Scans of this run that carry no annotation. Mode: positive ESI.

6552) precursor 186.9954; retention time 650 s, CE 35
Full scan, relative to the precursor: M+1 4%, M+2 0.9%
47.672 30
48.598 35
50.725 68
57.551 33
64.927 40
66.275 34
95.709 34
104.992 96
105.995 100
108.700 33
110.284 33
124.278 33
132.431 32
178.289 72

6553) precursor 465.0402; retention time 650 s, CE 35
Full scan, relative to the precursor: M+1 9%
219.031 100
301.034 34
383.037 4

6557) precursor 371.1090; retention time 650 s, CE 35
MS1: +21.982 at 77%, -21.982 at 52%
219.031 100

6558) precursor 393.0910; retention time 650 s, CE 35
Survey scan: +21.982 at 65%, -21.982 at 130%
197.049 88
219.031 100
393.091 10

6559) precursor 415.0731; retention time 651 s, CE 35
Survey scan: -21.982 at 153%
219.031 100
415.072 13

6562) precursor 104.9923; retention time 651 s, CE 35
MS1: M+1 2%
44.542 4
50.725 9
51.785 5
64.016 100
67.819 5
87.724 5
91.140 5

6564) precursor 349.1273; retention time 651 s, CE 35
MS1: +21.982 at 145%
197.049 100

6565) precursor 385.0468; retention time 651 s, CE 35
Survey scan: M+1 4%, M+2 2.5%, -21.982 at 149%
189.005 100
219.031 8
385.047 11

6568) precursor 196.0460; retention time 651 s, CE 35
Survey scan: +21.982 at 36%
45.033 70
73.028 100
92.972 48
128.098 50
152.099 52
191.910 53

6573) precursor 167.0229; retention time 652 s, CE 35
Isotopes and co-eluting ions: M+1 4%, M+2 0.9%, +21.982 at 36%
44.049 7
62.982 100
95.048 3
104.057 5
121.084 22
126.022 7
126.136 4
167.023 8

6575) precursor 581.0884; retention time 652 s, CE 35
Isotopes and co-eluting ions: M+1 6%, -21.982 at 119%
189.005 100
219.031 80
385.046 85
581.088 26

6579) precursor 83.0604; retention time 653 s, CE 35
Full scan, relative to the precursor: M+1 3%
42.034 100

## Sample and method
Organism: Homo sapiens
Mass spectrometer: Thermo Orbitrap Fusion Lumos Tribrid
This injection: material: CAR-T cells; method: HILIC positive mode; health: leukemia, short-term responder to CD19 CAR T therapy; treatment: untreated control; outcome: Short term responders
Project: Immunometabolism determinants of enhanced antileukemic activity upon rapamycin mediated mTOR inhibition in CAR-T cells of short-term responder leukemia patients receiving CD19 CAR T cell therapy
